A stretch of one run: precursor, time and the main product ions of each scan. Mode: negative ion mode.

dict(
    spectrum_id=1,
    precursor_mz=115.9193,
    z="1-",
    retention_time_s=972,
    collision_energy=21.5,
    ions=[(99.924,91),(115.919,999)]
)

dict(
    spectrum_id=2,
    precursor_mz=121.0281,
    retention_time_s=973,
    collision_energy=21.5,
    ions=[(69.987,68),(69.991,324),(76.951,37),(94.029,42),(121.028,999)]
)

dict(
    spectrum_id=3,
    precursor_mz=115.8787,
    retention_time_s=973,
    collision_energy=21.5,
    ions=[(99.924,999)]
)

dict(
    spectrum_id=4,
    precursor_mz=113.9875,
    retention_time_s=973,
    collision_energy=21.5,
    ions=[(53.020,25),(68.994,999),(69.998,938),(77.010,24),(97.930,233),(113.987,144)]
)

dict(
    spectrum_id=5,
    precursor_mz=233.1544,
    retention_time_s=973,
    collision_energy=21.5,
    ions=[(52.791,18),(61.428,14),(62.003,16),(62.491,19),(70.847,59),(70.852,52),(78.639,15),(80.236,18),(146.667,15),(188.941,38),(192.555,20),(214.498,20),(233.154,999)]
)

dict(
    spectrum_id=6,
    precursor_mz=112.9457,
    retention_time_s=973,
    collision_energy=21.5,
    ions=[(59.049,12),(68.994,999)]
)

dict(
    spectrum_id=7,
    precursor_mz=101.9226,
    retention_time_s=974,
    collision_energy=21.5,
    ions=[(70.973,162),(99.924,999),(101.923,677)]
)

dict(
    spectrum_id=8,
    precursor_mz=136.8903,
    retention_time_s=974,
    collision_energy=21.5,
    ions=[(59.063,18),(59.945,19),(93.033,75),(93.044,68),(136.890,999)]
)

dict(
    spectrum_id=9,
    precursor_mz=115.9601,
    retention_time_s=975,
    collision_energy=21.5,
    ions=[(99.924,999),(115.958,58)]
)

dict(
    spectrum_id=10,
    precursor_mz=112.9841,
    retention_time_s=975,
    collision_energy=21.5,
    ions=[(68.994,999),(112.984,104)]
)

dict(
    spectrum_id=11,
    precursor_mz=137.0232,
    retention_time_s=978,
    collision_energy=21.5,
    ions=[(58.928,201),(93.033,999),(93.044,374),(97.068,202),(137.023,851)]
)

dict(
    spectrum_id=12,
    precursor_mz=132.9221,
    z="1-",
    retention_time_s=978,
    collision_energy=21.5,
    ions=[(69.928,11),(69.932,42),(100.932,67),(115.919,999),(116.919,45),(132.922,198)]
)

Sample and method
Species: Solanum lycopersicum
MS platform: Thermo Q Exactive Plus Orbitrap
Method: C30 reversed phase, negative mode
Material: roots
Extract: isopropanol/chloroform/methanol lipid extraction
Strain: Moneymaker
Treatment: control (no waterlogging)
Sample: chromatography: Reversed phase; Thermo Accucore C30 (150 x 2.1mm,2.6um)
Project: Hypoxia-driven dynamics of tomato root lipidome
